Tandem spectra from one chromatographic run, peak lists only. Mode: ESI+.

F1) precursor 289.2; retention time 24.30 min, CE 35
m/z 253.1 intensidad 10000
m/z 271.0 intensidad 4893
m/z 235.1 intensidad 725
m/z 157.1 intensidad 147

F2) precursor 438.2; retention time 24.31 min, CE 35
m/z 401.1 intensidad 10000
m/z 383.2 intensidad 5312
m/z 317.1 intensidad 2837
m/z 135.2 intensidad 2656
m/z 137.1 intensidad 1935
m/z 400.5 intensidad 1649
m/z 365.3 intensidad 1382
m/z 420.3 intensidad 886
m/z 418.2 intensidad 865
m/z 261.3 intensidad 820

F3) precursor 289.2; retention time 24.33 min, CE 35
m/z 253.1 intensidad 10000
m/z 271.1 intensidad 4250
m/z 270.4 intensidad 1230
m/z 235.1 intensidad 765
m/z 171.1 intensidad 222
m/z 269.3 intensidad 170
m/z 272.2 intensidad 133
m/z 254.2 intensidad 125
m/z 246.2 intensidad 120
m/z 157.2 intensidad 115

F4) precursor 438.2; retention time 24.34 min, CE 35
m/z 401.1 intensidad 10000
m/z 383.2 intensidad 5815
m/z 135.1 intensidad 2771
m/z 317.0 intensidad 2153
m/z 137.1 intensidad 1647
m/z 400.5 intensidad 1583
m/z 402.9 intensidad 1565
m/z 365.1 intensidad 1188
m/z 261.2 intensidad 1089
m/z 417.9 intensidad 980

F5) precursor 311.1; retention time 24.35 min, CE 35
m/z 293.3 intensidad 10000
m/z 249.2 intensidad 8599
m/z 251.3 intensidad 3047
m/z 301.3 intensidad 1295
m/z 302.1 intensidad 1218
m/z 291.2 intensidad 1132
m/z 292.5 intensidad 938
m/z 255.2 intensidad 777
m/z 253.2 intensidad 754
m/z 265.1 intensidad 751

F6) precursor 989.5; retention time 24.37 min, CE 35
m/z 547.4 intensidad 10000
m/z 549.4 intensidad 8296
m/z 679.3 intensidad 5435
m/z 548.4 intensidad 4944
m/z 681.3 intensidad 4287
m/z 680.2 intensidad 3757
m/z 841.2 intensidad 2488
m/z 843.2 intensidad 1794
m/z 842.1 intensidad 1786
m/z 825.2 intensidad 1094

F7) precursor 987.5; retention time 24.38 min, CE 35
m/z 969.3 intensidad 10000
m/z 793.3 intensidad 5732
m/z 831.8 intensidad 4248
m/z 832.5 intensidad 3848
m/z 672.6 intensidad 3318
m/z 949.4 intensidad 3171
m/z 861.5 intensidad 2930
m/z 955.4 intensidad 2842
m/z 943.6 intensidad 2839
m/z 954.7 intensidad 2744

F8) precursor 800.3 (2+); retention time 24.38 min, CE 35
m/z 534.2 intensidad 10000
m/z 535.0 intensidad 5801
m/z 1055.4 intensidad 5796
m/z 1056.5 intensidad 5093
m/z 1057.4 intensidad 4402
m/z 1189.3 intensidad 3831
m/z 1187.4 intensidad 2844
m/z 1188.4 intensidad 2202
m/z 544.2 intensidad 2067
m/z 525.2 intensidad 1448

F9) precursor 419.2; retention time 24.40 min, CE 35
m/z 401.2 intensidad 10000
m/z 279.2 intensidad 2849
m/z 247.1 intensidad 2615
m/z 171.1 intensidad 2269
m/z 387.3 intensidad 2058
m/z 383.2 intensidad 1860
m/z 123.1 intensidad 1292
m/z 213.2 intensidad 1166
m/z 375.4 intensidad 1075
m/z 399.2 intensidad 945

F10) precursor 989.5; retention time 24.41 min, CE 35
m/z 547.3 intensidad 10000
m/z 549.4 intensidad 7441
m/z 548.4 intensidad 5527
m/z 679.3 intensidad 4932
m/z 681.2 intensidad 4409
m/z 680.2 intensidad 3516
m/z 841.2 intensidad 2590
m/z 842.1 intensidad 1837
m/z 843.1 intensidad 1556
m/z 825.1 intensidad 1132

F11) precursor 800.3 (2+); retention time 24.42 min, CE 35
m/z 534.2 intensidad 10000
m/z 535.0 intensidad 7275
m/z 1057.3 intensidad 6816
m/z 1056.4 intensidad 5005
m/z 1055.4 intensidad 4807
m/z 1187.3 intensidad 3430
m/z 1189.5 intensidad 3015
m/z 1188.4 intensidad 2800
m/z 544.1 intensidad 1495
m/z 709.9 intensidad 1373

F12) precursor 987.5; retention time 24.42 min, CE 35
m/z 943.4 intensidad 10000
m/z 956.9 intensidad 9878
m/z 931.3 intensidad 8755
m/z 969.6 intensidad 7944
m/z 745.8 intensidad 7715
m/z 978.4 intensidad 7026
m/z 665.6 intensidad 6934
m/z 811.0 intensidad 6689
m/z 967.3 intensidad 5576
m/z 955.7 intensidad 5039

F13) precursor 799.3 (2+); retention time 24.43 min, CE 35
m/z 534.4 intensidad 10000
m/z 1055.4 intensidad 5884
m/z 1054.3 intensidad 3596
m/z 1187.4 intensidad 3296
m/z 1053.4 intensidad 2067
m/z 1186.4 intensidad 1528
m/z 535.5 intensidad 1323
m/z 525.3 intensidad 838
m/z 646.0 intensidad 831
m/z 1185.6 intensidad 811

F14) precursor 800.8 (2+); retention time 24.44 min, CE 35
m/z 534.4 intensidad 10000
m/z 1057.4 intensidad 8604
m/z 1189.4 intensidad 4805
m/z 1056.6 intensidad 2365
m/z 1058.4 intensidad 2029
m/z 535.3 intensidad 1741
m/z 1055.4 intensidad 1188
m/z 468.3 intensidad 1008
m/z 557.4 intensidad 992
m/z 544.3 intensidad 921

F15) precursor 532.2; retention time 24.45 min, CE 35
m/z 500.3 intensidad 10000
m/z 498.2 intensidad 3645
m/z 499.5 intensidad 2957
m/z 501.3 intensidad 2322
m/z 355.3 intensidad 214
m/z 511.1 intensidad 181
m/z 504.2 intensidad 145
m/z 513.2 intensidad 102
m/z 512.2 intensidad 102

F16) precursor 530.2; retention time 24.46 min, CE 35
m/z 498.2 intensidad 10000
m/z 502.3 intensidad 169
m/z 355.3 intensidad 123

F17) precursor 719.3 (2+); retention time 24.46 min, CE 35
m/z 453.3 intensidad 10000
m/z 893.4 intensidad 2903
m/z 463.4 intensidad 2659
m/z 1025.5 intensidad 2194
m/z 454.3 intensidad 2146
m/z 895.5 intensidad 1692
m/z 894.4 intensidad 1642
m/z 1026.5 intensidad 1393
m/z 1027.4 intensidad 1378
m/z 687.3 intensidad 1323

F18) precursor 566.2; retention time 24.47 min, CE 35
m/z 318.2 intensidad 10000
m/z 386.3 intensidad 3188
m/z 181.1 intensidad 1162
m/z 534.2 intensidad 341
m/z 548.4 intensidad 298
m/z 316.3 intensidad 293
m/z 547.7 intensidad 191
m/z 522.3 intensidad 165
m/z 480.3 intensidad 118
m/z 387.7 intensidad 110

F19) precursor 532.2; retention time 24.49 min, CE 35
m/z 500.2 intensidad 10000
m/z 498.2 intensidad 2808
m/z 499.4 intensidad 2479
m/z 501.3 intensidad 2390
m/z 355.2 intensidad 173
m/z 504.2 intensidad 137

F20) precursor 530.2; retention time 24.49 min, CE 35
m/z 498.2 intensidad 10000
m/z 502.3 intensidad 145
m/z 355.3 intensidad 126

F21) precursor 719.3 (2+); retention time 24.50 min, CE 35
m/z 453.3 intensidad 10000
m/z 893.5 intensidad 3198
m/z 463.4 intensidad 2620
m/z 454.4 intensidad 2500
m/z 895.4 intensidad 2296
m/z 1025.5 intensidad 2234
m/z 1027.5 intensidad 1530
m/z 894.4 intensidad 1458
m/z 387.3 intensidad 1337
m/z 1026.6 intensidad 1246

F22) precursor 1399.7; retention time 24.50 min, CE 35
m/z 1061.2 intensidad 10000
m/z 1369.6 intensidad 9146
m/z 1237.8 intensidad 7524

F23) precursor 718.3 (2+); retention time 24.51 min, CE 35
m/z 453.3 intensidad 10000
m/z 891.5 intensidad 2927
m/z 893.5 intensidad 2588
m/z 463.3 intensidad 2118
m/z 454.3 intensidad 1915
m/z 1025.4 intensidad 1722
m/z 1023.5 intensidad 1602
m/z 387.3 intensidad 1247
m/z 892.5 intensidad 1129
m/z 1024.4 intensidad 1033

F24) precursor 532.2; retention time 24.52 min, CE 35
m/z 500.2 intensidad 10000
m/z 498.3 intensidad 3726
m/z 499.4 intensidad 2666
m/z 501.2 intensidad 2510
m/z 355.2 intensidad 173
m/z 504.3 intensidad 152
m/z 387.1 intensidad 134

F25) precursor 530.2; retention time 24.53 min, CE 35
m/z 498.2 intensidad 10000
m/z 502.2 intensidad 143
m/z 355.2 intensidad 115

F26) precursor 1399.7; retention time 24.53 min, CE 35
m/z 1188.7 intensidad 10000

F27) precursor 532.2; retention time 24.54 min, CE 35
m/z 501.1 intensidad 10000
m/z 356.4 intensidad 117
m/z 505.3 intensidad 111

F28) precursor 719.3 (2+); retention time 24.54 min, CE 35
m/z 453.2 intensidad 10000
m/z 454.0 intensidad 5820
m/z 893.5 intensidad 3562
m/z 463.4 intensidad 2681
m/z 387.3 intensidad 2426
m/z 1025.4 intensidad 2395
m/z 1027.5 intensidad 2281
m/z 895.5 intensidad 2230
m/z 894.4 intensidad 1804
m/z 1026.4 intensidad 1108

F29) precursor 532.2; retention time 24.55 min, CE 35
m/z 500.3 intensidad 10000
m/z 498.2 intensidad 2971
m/z 499.4 intensidad 2375
m/z 501.3 intensidad 2063
m/z 355.2 intensidad 192
m/z 504.2 intensidad 138
m/z 387.2 intensidad 129

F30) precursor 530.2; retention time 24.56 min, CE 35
m/z 498.2 intensidad 10000
m/z 502.4 intensidad 147
m/z 355.2 intensidad 116

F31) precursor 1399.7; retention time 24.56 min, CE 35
m/z 946.2 intensidad 10000
m/z 1355.5 intensidad 9873
m/z 1376.8 intensidad 2781
m/z 919.4 intensidad 1909
m/z 1166.9 intensidad 1110

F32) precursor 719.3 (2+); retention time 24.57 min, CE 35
m/z 453.3 intensidad 10000
m/z 893.4 intensidad 2448
m/z 454.4 intensidad 2372
m/z 463.3 intensidad 2135
m/z 1025.4 intensidad 1881
m/z 895.5 intensidad 1802
m/z 387.4 intensidad 1490
m/z 1027.5 intensidad 1282
m/z 894.5 intensidad 1168
m/z 1026.5 intensidad 862

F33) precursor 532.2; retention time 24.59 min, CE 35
m/z 500.3 intensidad 10000
m/z 498.2 intensidad 3240
m/z 499.5 intensidad 2578
m/z 501.2 intensidad 2361
m/z 355.1 intensidad 166
m/z 504.3 intensidad 117

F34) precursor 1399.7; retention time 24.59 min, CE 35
m/z 1337.6 intensidad 10000
m/z 1261.3 intensidad 5479

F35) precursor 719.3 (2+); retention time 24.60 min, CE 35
m/z 453.3 intensidad 10000
m/z 454.4 intensidad 2534
m/z 893.5 intensidad 2515
m/z 463.4 intensidad 1575
m/z 1025.4 intensidad 1510
m/z 895.4 intensidad 1290
m/z 387.2 intensidad 1122
m/z 1027.4 intensidad 1118
m/z 894.4 intensidad 1107
m/z 312.2 intensidad 870

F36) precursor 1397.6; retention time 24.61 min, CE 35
m/z 987.4 intensidad 10000

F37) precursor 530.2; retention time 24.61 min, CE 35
m/z 498.3 intensidad 10000
m/z 355.3 intensidad 124

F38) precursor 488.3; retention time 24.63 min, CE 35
m/z 340.0 intensidad 10000
m/z 400.1 intensidad 6011
m/z 295.0 intensidad 4678
m/z 177.0 intensidad 4185
m/z 470.6 intensidad 3652
m/z 191.1 intensidad 2727
m/z 208.1 intensidad 2593
m/z 259.1 intensidad 2207
m/z 310.9 intensidad 2157
m/z 294.0 intensidad 1984

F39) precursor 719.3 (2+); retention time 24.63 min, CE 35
m/z 453.2 intensidad 10000
m/z 454.0 intensidad 4639
m/z 893.5 intensidad 2664
m/z 463.4 intensidad 2288
m/z 1025.4 intensidad 1932
m/z 895.5 intensidad 1857
m/z 387.2 intensidad 1449
m/z 894.5 intensidad 1263
m/z 1027.5 intensidad 1237
m/z 1026.5 intensidad 933

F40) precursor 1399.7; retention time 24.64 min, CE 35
m/z 1188.8 intensidad 10000
m/z 1309.6 intensidad 6372
m/z 1085.4 intensidad 2020

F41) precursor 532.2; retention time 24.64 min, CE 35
m/z 500.1 intensidad 10000
m/z 355.3 intensidad 189
m/z 504.3 intensidad 102

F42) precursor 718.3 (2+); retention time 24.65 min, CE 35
m/z 453.4 intensidad 10000
m/z 891.5 intensidad 2137
m/z 893.5 intensidad 2120
m/z 463.4 intensidad 2054
m/z 1025.5 intensidad 2031
m/z 454.3 intensidad 1786
m/z 387.3 intensidad 1729
m/z 892.7 intensidad 1364
m/z 1023.3 intensidad 1216
m/z 1024.3 intensidad 1198

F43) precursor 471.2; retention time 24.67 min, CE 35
m/z 454.2 intensidad 10000
m/z 453.3 intensidad 8120
m/z 350.2 intensidad 4106
m/z 439.2 intensidad 4050
m/z 427.3 intensidad 2832
m/z 408.0 intensidad 2644
m/z 451.3 intensidad 2303
m/z 304.3 intensidad 2019
m/z 406.5 intensidad 1827
m/z 425.4 intensidad 1515

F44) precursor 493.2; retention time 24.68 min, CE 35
m/z 435.3 intensidad 10000
m/z 362.1 intensidad 5195
m/z 361.4 intensidad 2729
m/z 405.2 intensidad 2637
m/z 333.2 intensidad 2227
m/z 213.1 intensidad 1229
m/z 229.1 intensidad 789
m/z 259.9 intensidad 679
m/z 231.2 intensidad 368
m/z 449.4 intensidad 273

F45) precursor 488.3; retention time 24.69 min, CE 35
m/z 402.2 intensidad 10000
m/z 342.1 intensidad 7017
m/z 341.4 intensidad 6816
m/z 176.9 intensidad 5386
m/z 471.8 intensidad 5386
m/z 295.0 intensidad 5107
m/z 296.0 intensidad 4731
m/z 472.8 intensidad 4451
m/z 297.0 intensidad 3848
m/z 340.1 intensidad 3572

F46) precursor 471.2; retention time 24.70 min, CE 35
m/z 453.2 intensidad 10000
m/z 454.2 intensidad 6074
m/z 462.0 intensidad 2876
m/z 439.2 intensidad 2563
m/z 406.8 intensidad 1497
m/z 427.2 intensidad 1490
m/z 425.4 intensidad 1365
m/z 309.4 intensidad 1299
m/z 447.5 intensidad 1246
m/z 408.4 intensidad 1240

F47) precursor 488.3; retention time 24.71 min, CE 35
m/z 340.2 intensidad 10000
m/z 295.0 intensidad 9434
m/z 341.2 intensidad 9297
m/z 401.2 intensidad 9097
m/z 471.4 intensidad 8901
m/z 176.8 intensidad 6670
m/z 445.3 intensidad 6348
m/z 400.2 intensidad 4939
m/z 258.9 intensidad 4011
m/z 191.0 intensidad 3992

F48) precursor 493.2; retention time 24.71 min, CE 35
m/z 435.3 intensidad 10000
m/z 362.0 intensidad 4963
m/z 361.4 intensidad 2810
m/z 405.2 intensidad 2681
m/z 333.2 intensidad 2277
m/z 213.1 intensidad 1298
m/z 229.1 intensidad 781
m/z 449.4 intensidad 498
m/z 260.1 intensidad 447
m/z 231.0 intensidad 338

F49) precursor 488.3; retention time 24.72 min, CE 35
m/z 342.1 intensidad 10000
m/z 472.5 intensidad 7261
m/z 402.2 intensidad 6826
m/z 297.0 intensidad 5298
m/z 417.0 intensidad 3879
m/z 295.1 intensidad 3730
m/z 341.2 intensidad 3352
m/z 446.3 intensidad 3218
m/z 178.9 intensidad 2974
m/z 177.0 intensidad 2781

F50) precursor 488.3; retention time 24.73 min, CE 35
m/z 340.0 intensidad 10000
m/z 400.1 intensidad 7593
m/z 176.8 intensidad 5601
m/z 295.0 intensidad 4636
m/z 294.1 intensidad 3540
m/z 321.8 intensidad 3284
m/z 414.8 intensidad 2874
m/z 207.9 intensidad 2783
m/z 291.2 intensidad 2759
m/z 191.2 intensidad 2751

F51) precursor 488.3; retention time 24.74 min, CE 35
m/z 341.0 intensidad 10000
m/z 401.2 intensidad 9497
m/z 340.0 intensidad 8696
m/z 445.3 intensidad 7446
m/z 471.3 intensidad 7163
m/z 295.0 intensidad 5840
m/z 177.0 intensidad 5044
m/z 296.0 intensidad 4880
m/z 259.1 intensidad 3860
m/z 469.3 intensidad 3831

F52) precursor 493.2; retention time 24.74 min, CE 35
m/z 435.3 intensidad 10000
m/z 362.1 intensidad 5234
m/z 361.4 intensidad 2791
m/z 405.3 intensidad 2396
m/z 333.2 intensidad 2023
m/z 213.2 intensidad 1171
m/z 229.1 intensidad 878
m/z 449.3 intensidad 595
m/z 475.2 intensidad 514
m/z 231.3 intensidad 421

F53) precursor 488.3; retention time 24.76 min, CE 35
m/z 472.4 intensidad 10000
m/z 402.3 intensidad 8726
m/z 473.2 intensidad 8667
m/z 341.5 intensidad 8286
m/z 446.2 intensidad 5493
m/z 342.1 intensidad 5146
m/z 176.9 intensidad 4753
m/z 225.2 intensidad 4351
m/z 417.1 intensidad 3972
m/z 455.0 intensidad 3774

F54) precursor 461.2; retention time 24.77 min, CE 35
m/z 213.2 intensidad 10000
m/z 211.2 intensidad 3457
m/z 212.3 intensidad 1732
m/z 167.2 intensidad 1045
m/z 193.2 intensidad 628
m/z 153.1 intensidad 490
m/z 441.0 intensidad 466
m/z 151.1 intensidad 414
m/z 214.3 intensidad 273
m/z 425.1 intensidad 265

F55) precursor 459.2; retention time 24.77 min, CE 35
m/z 211.1 intensidad 10000
m/z 165.2 intensidad 707
m/z 151.2 intensidad 373
m/z 441.1 intensidad 367
m/z 191.3 intensidad 355
m/z 149.2 intensidad 332
m/z 423.2 intensidad 282
m/z 193.3 intensidad 243
m/z 167.2 intensidad 240
m/z 209.2 intensidad 180

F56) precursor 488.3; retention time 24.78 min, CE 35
m/z 340.0 intensidad 10000
m/z 400.2 intensidad 6709
m/z 295.1 intensidad 6484
m/z 176.9 intensidad 5410
m/z 294.0 intensidad 3469
m/z 293.1 intensidad 3162
m/z 258.9 intensidad 3010
m/z 208.2 intensidad 2786
m/z 470.5 intensidad 2712
m/z 191.2 intensidad 2290

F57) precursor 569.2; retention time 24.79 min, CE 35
m/z 321.2 intensidad 10000
m/z 319.2 intensidad 661

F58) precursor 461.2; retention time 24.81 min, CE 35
m/z 213.2 intensidad 10000
m/z 211.2 intensidad 3855
m/z 212.2 intensidad 1592
m/z 441.0 intensidad 1339
m/z 167.2 intensidad 1103
m/z 193.3 intensidad 934
m/z 153.1 intensidad 554
m/z 151.2 intensidad 402
m/z 214.2 intensidad 334
m/z 440.0 intensidad 295

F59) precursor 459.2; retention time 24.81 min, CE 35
m/z 211.2 intensidad 10000
m/z 165.2 intensidad 657
m/z 441.0 intensidad 532
m/z 423.0 intensidad 378
m/z 151.2 intensidad 373
m/z 191.2 intensidad 341
m/z 149.2 intensidad 303
m/z 209.2 intensidad 266
m/z 439.2 intensidad 258
m/z 167.2 intensidad 254

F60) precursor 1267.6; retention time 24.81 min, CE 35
m/z 928.3 intensidad 10000
m/z 1232.3 intensidad 9243
m/z 861.5 intensidad 7925
m/z 887.3 intensidad 6714
m/z 435.3 intensidad 6460
m/z 911.2 intensidad 5371
m/z 1221.5 intensidad 4666
m/z 1223.4 intensidad 4595
m/z 1121.6 intensidad 4563
m/z 857.0 intensidad 4077

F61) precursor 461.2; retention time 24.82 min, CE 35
m/z 214.2 intensidad 10000
m/z 213.3 intensidad 7695
m/z 212.3 intensidad 1351
m/z 167.1 intensidad 1193
m/z 442.0 intensidad 1017
m/z 168.2 intensidad 765
m/z 211.2 intensidad 716
m/z 194.2 intensidad 713
m/z 426.2 intensidad 550
m/z 193.3 intensidad 500

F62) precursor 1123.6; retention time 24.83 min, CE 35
m/z 991.0 intensidad 10000
m/z 1065.9 intensidad 7589
m/z 992.2 intensidad 7359
m/z 878.9 intensidad 5533
m/z 1079.6 intensidad 5107
m/z 425.4 intensidad 4718
m/z 1062.2 intensidad 3175
m/z 766.9 intensidad 3120
m/z 976.0 intensidad 2918
m/z 972.5 intensidad 2858

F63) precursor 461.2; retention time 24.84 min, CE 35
m/z 213.2 intensidad 10000
m/z 441.1 intensidad 6289
m/z 211.1 intensidad 5464
m/z 440.3 intensidad 3188
m/z 193.2 intensidad 3057
m/z 212.2 intensidad 1733
m/z 423.1 intensidad 1451
m/z 167.2 intensidad 1122
m/z 443.1 intensidad 814
m/z 425.1 intensidad 677

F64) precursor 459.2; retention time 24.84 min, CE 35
m/z 211.2 intensidad 10000
m/z 439.0 intensidad 1284
m/z 441.2 intensidad 878
m/z 165.2 intensidad 800
m/z 191.2 intensidad 600
m/z 423.2 intensidad 466
m/z 151.2 intensidad 440
m/z 167.2 intensidad 384
m/z 193.2 intensidad 327
m/z 149.1 intensidad 291

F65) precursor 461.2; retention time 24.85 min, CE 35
m/z 214.2 intensidad 10000
m/z 213.2 intensidad 8809
m/z 442.0 intensidad 5352
m/z 194.2 intensidad 1335
m/z 444.3 intensidad 1270
m/z 167.1 intensidad 1117
m/z 424.1 intensidad 1057
m/z 168.2 intensidad 1046
m/z 211.2 intensidad 1025
m/z 193.2 intensidad 956

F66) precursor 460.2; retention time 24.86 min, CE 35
m/z 212.2 intensidad 10000
m/z 211.3 intensidad 8428
m/z 440.1 intensidad 5869
m/z 442.1 intensidad 3528
m/z 192.1 intensidad 1208
m/z 424.1 intensidad 1100
m/z 441.4 intensidad 1068
m/z 165.1 intensidad 818
m/z 166.2 intensidad 807
m/z 191.2 intensidad 681

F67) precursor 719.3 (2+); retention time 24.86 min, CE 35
m/z 895.4 intensidad 10000
m/z 1027.3 intensidad 5269
m/z 460.2 intensidad 3491
m/z 550.3 intensidad 3254
m/z 1305.3 intensidad 2729
m/z 653.1 intensidad 2542
m/z 453.2 intensidad 2428
m/z 849.4 intensidad 2200
m/z 919.2 intensidad 1556
m/z 696.3 intensidad 1520

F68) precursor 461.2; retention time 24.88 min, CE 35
m/z 441.1 intensidad 10000
m/z 213.2 intensidad 4404
m/z 193.2 intensidad 4302
m/z 440.3 intensidad 3088
m/z 423.1 intensidad 1808
m/z 211.2 intensidad 1348
m/z 442.1 intensidad 1071
m/z 443.0 intensidad 980
m/z 212.3 intensidad 964
m/z 425.1 intensidad 870

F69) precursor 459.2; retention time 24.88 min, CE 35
m/z 211.3 intensidad 10000
m/z 439.0 intensidad 4226
m/z 441.2 intensidad 2861
m/z 283.2 intensidad 2062
m/z 423.2 intensidad 1702
m/z 191.3 intensidad 1510
m/z 415.3 intensidad 1136
m/z 193.2 intensidad 779
m/z 165.1 intensidad 642
m/z 340.4 intensidad 630

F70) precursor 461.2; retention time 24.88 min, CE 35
m/z 442.0 intensidad 10000
m/z 214.2 intensidad 4407
m/z 213.2 intensidad 3611
m/z 194.1 intensidad 2196
m/z 424.2 intensidad 1740
m/z 193.1 intensidad 1405
m/z 444.3 intensidad 1382
m/z 426.2 intensidad 548
m/z 423.5 intensidad 439
m/z 443.4 intensidad 407

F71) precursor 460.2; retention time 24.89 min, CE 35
m/z 440.1 intensidad 10000
m/z 212.3 intensidad 5928
m/z 211.2 intensidad 5503
m/z 442.2 intensidad 3694
m/z 192.2 intensidad 1881
m/z 424.2 intensidad 1771
m/z 191.2 intensidad 1613
m/z 421.7 intensidad 1312
m/z 441.5 intensidad 1285
m/z 428.2 intensidad 1033

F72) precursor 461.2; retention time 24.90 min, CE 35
m/z 443.1 intensidad 10000
m/z 213.2 intensidad 4675
m/z 193.2 intensidad 3198
m/z 442.4 intensidad 2240
m/z 425.0 intensidad 2119
m/z 445.1 intensidad 1411
m/z 214.2 intensidad 1066
m/z 215.2 intensidad 632
m/z 444.4 intensidad 616
m/z 413.4 intensidad 580

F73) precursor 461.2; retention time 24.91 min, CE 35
m/z 441.1 intensidad 10000
m/z 193.2 intensidad 3843
m/z 440.2 intensidad 2734
m/z 213.2 intensidad 1859
m/z 423.1 intensidad 1626
m/z 211.2 intensidad 940
m/z 443.1 intensidad 939
m/z 442.1 intensidad 890
m/z 425.2 intensidad 825
m/z 212.4 intensidad 732

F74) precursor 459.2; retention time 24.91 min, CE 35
m/z 441.3 intensidad 10000
m/z 211.2 intensidad 9814
m/z 439.1 intensidad 7319
m/z 415.4 intensidad 3267
m/z 191.3 intensidad 2739
m/z 423.0 intensidad 2668
m/z 399.3 intensidad 1984
m/z 421.2 intensidad 1919
m/z 397.2 intensidad 1803
m/z 413.4 intensidad 1613

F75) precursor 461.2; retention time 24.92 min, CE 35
m/z 442.1 intensidad 10000
m/z 194.2 intensidad 1747
m/z 214.2 intensidad 1691
m/z 193.1 intensidad 1454
m/z 444.1 intensidad 1449
m/z 424.0 intensidad 1415
m/z 213.3 intensidad 1367
m/z 212.6 intensidad 838
m/z 426.2 intensidad 731
m/z 400.0 intensidad 378

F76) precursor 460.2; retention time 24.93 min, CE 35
m/z 440.0 intensidad 10000
m/z 442.2 intensidad 6670
m/z 212.2 intensidad 2827
m/z 441.5 intensidad 1740
m/z 422.1 intensidad 1613
m/z 424.1 intensidad 1599
m/z 211.0 intensidad 1561
m/z 191.2 intensidad 1481
m/z 192.1 intensidad 1163
m/z 149.0 intensidad 939

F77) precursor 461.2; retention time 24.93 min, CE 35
m/z 443.0 intensidad 10000
m/z 193.2 intensidad 1925
m/z 213.1 intensidad 1901
m/z 425.0 intensidad 1030
m/z 444.6 intensidad 742
m/z 445.3 intensidad 690
m/z 413.4 intensidad 534
m/z 215.3 intensidad 494
m/z 427.1 intensidad 462
m/z 419.4 intensidad 412

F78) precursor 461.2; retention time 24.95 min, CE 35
m/z 441.1 intensidad 10000
m/z 193.3 intensidad 3596
m/z 440.3 intensidad 2795
m/z 423.1 intensidad 1807
m/z 213.2 intensidad 1720
m/z 443.0 intensidad 1178
m/z 212.6 intensidad 880
m/z 425.2 intensidad 778
m/z 211.2 intensidad 690
m/z 133.2 intensidad 668

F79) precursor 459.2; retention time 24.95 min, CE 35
m/z 441.2 intensidad 10000
m/z 439.2 intensidad 7607
m/z 211.2 intensidad 4387
m/z 191.3 intensidad 2754
m/z 415.4 intensidad 2612
m/z 438.6 intensidad 2040
m/z 423.2 intensidad 1676
m/z 421.1 intensidad 1382
m/z 133.0 intensidad 917
m/z 297.3 intensidad 818

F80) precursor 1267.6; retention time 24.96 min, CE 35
m/z 1091.6 intensidad 10000
m/z 1248.8 intensidad 7026
m/z 977.2 intensidad 5542
m/z 1236.5 intensidad 5425
m/z 723.6 intensidad 4504
m/z 1095.1 intensidad 4077
m/z 1120.8 intensidad 4016
m/z 1246.8 intensidad 3782
m/z 1239.1 intensidad 3740
m/z 1223.3 intensidad 2915

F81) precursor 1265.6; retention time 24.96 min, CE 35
m/z 1247.6 intensidad 10000
m/z 939.3 intensidad 4565
m/z 1003.5 intensidad 3374
m/z 1220.7 intensidad 3110
m/z 1144.5 intensidad 2576
m/z 1113.7 intensidad 1711
m/z 802.3 intensidad 1399
m/z 390.4 intensidad 927
m/z 780.6 intensidad 755

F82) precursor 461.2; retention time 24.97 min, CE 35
m/z 442.0 intensidad 10000
m/z 214.2 intensidad 2654
m/z 194.2 intensidad 2537
m/z 193.1 intensidad 1809
m/z 213.2 intensidad 1653
m/z 424.0 intensidad 1638
m/z 444.0 intensidad 1493
m/z 426.2 intensidad 681
m/z 133.1 intensidad 553
m/z 430.1 intensidad 500

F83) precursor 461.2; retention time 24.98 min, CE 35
m/z 441.2 intensidad 10000
m/z 440.6 intensidad 5811
m/z 193.2 intensidad 5806
m/z 213.2 intensidad 5757
m/z 423.1 intensidad 2390
m/z 443.0 intensidad 1851
m/z 211.1 intensidad 1772
m/z 133.1 intensidad 1565
m/z 212.3 intensidad 1279
m/z 425.2 intensidad 1141

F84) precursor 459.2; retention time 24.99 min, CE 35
m/z 211.1 intensidad 10000
m/z 439.1 intensidad 8784
m/z 441.3 intensidad 5117
m/z 191.2 intensidad 3562
m/z 296.3 intensidad 2014
m/z 295.3 intensidad 1720
m/z 440.6 intensidad 1584
m/z 193.2 intensidad 1385
m/z 421.0 intensidad 1371
m/z 423.1 intensidad 1292

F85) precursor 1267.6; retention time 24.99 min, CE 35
m/z 1147.6 intensidad 10000
m/z 1184.8 intensidad 9463
m/z 509.6 intensidad 9058
m/z 779.4 intensidad 8652
m/z 427.4 intensidad 5796
m/z 929.8 intensidad 5317
m/z 1223.5 intensidad 5220
m/z 781.6 intensidad 4990
m/z 1169.7 intensidad 4563
m/z 547.5 intensidad 4211

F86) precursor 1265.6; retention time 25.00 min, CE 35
m/z 1233.4 intensidad 10000
m/z 1016.2 intensidad 6816
m/z 779.5 intensidad 5830
m/z 1189.4 intensidad 5508
m/z 1242.1 intensidad 5474
m/z 1017.5 intensidad 5103
m/z 1188.3 intensidad 4753
m/z 1203.6 intensidad 4170
m/z 1201.6 intensidad 4158
m/z 1221.3 intensidad 3840

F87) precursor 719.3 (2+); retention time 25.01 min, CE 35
m/z 453.4 intensidad 10000
m/z 463.4 intensidad 3948
m/z 893.5 intensidad 2422
m/z 454.4 intensidad 2158
m/z 556.4 intensidad 1577
m/z 694.4 intensidad 1534
m/z 686.2 intensidad 1494
m/z 312.2 intensidad 1471
m/z 387.2 intensidad 1453
m/z 895.5 intensidad 1444

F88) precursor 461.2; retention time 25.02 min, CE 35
m/z 213.1 intensidad 10000
m/z 193.2 intensidad 5381
m/z 441.1 intensidad 5312
m/z 211.1 intensidad 3723
m/z 440.5 intensidad 2817
m/z 212.3 intensidad 2812
m/z 133.1 intensidad 2084
m/z 443.1 intensidad 1151
m/z 191.1 intensidad 1042
m/z 442.1 intensidad 964

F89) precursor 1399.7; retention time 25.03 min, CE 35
m/z 916.0 intensidad 10000
m/z 1275.8 intensidad 8887
m/z 1099.3 intensidad 4700
m/z 857.3 intensidad 3801
m/z 1193.4 intensidad 1993

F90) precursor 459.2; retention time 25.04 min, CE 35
m/z 211.1 intensidad 10000
m/z 439.1 intensidad 3147
m/z 295.2 intensidad 2568
m/z 441.1 intensidad 2285
m/z 191.2 intensidad 2201
m/z 296.2 intensidad 1699
m/z 297.3 intensidad 1010
m/z 133.0 intensidad 956
m/z 423.1 intensidad 750
m/z 193.2 intensidad 631

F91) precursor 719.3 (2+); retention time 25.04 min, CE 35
m/z 453.2 intensidad 10000
m/z 463.4 intensidad 5059
m/z 454.0 intensidad 4590
m/z 387.3 intensidad 2673
m/z 893.4 intensidad 2332
m/z 312.3 intensidad 1768
m/z 556.2 intensidad 1542
m/z 895.4 intensidad 1274
m/z 557.0 intensidad 1221
m/z 894.4 intensidad 1194

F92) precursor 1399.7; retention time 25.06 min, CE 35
m/z 1264.6 intensidad 10000
m/z 676.8 intensidad 5869
m/z 734.8 intensidad 5786
m/z 1133.0 intensidad 4231
m/z 441.1 intensidad 3477
m/z 1379.5 intensidad 3389
m/z 1164.3 intensidad 3242
m/z 1072.6 intensidad 3130
m/z 809.2 intensidad 3025
m/z 572.3 intensidad 2947

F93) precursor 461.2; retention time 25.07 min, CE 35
m/z 213.1 intensidad 10000
m/z 441.3 intensidad 3120
m/z 193.2 intensidad 2969
m/z 211.1 intensidad 1106
m/z 133.1 intensidad 1049
m/z 440.7 intensidad 964
m/z 443.4 intensidad 881
m/z 442.8 intensidad 716
m/z 167.2 intensidad 663
m/z 153.1 intensidad 498

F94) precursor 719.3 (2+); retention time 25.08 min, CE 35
m/z 453.3 intensidad 10000
m/z 463.3 intensidad 4517
m/z 893.4 intensidad 2076
m/z 454.4 intensidad 1903
m/z 387.4 intensidad 1667
m/z 312.3 intensidad 1616
m/z 1025.3 intensidad 1101
m/z 556.2 intensidad 1058
m/z 557.1 intensidad 931
m/z 894.5 intensidad 876

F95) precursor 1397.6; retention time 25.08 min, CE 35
m/z 1238.5 intensidad 10000

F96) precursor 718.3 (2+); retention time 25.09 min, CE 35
m/z 453.4 intensidad 10000
m/z 463.3 intensidad 3674
m/z 387.4 intensidad 1692
m/z 454.4 intensidad 1683
m/z 891.5 intensidad 1455
m/z 685.2 intensidad 1365
m/z 312.2 intensidad 1337
m/z 555.3 intensidad 1265
m/z 556.1 intensidad 1262
m/z 462.3 intensidad 1052

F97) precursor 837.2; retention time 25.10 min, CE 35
m/z 273.1 intensidad 10000
m/z 449.1 intensidad 3203
m/z 389.2 intensidad 3196
m/z 387.1 intensidad 2085
m/z 271.1 intensidad 1578
m/z 296.2 intensidad 1377
m/z 305.2 intensidad 1272
m/z 388.6 intensidad 1248
m/z 274.2 intensidad 953
m/z 371.1 intensidad 608

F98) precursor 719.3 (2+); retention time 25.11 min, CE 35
m/z 453.4 intensidad 10000
m/z 463.4 intensidad 4175
m/z 454.4 intensidad 2025
m/z 387.4 intensidad 2018
m/z 556.5 intensidad 1732
m/z 893.5 intensidad 1714
m/z 312.2 intensidad 1604
m/z 694.3 intensidad 966
m/z 894.5 intensidad 896
m/z 895.5 intensidad 842

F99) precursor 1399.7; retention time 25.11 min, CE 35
m/z 894.3 intensidad 10000
m/z 765.1 intensidad 6792
m/z 1047.9 intensidad 5142
m/z 1121.5 intensidad 5010
m/z 855.6 intensidad 4475
m/z 1013.5 intensidad 3306
m/z 1381.7 intensidad 2974
m/z 1286.7 intensidad 2469
m/z 753.6 intensidad 2273
m/z 1145.0 intensidad 1854

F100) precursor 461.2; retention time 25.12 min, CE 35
m/z 213.2 intensidad 10000
m/z 193.2 intensidad 3882
m/z 441.1 intensidad 1636
m/z 443.0 intensidad 1482
m/z 211.1 intensidad 1148
m/z 425.1 intensidad 675
m/z 153.1 intensidad 610
m/z 147.1 intensidad 449
m/z 417.4 intensidad 428
m/z 163.3 intensidad 412

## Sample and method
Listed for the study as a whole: Medicago truncatula, blank sample
Acquired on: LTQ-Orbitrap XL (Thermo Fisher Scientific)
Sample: tissue: shoot; cultivar: Jemalong A17; treatment: 18O-labeled; organism: Medicago truncatula
Data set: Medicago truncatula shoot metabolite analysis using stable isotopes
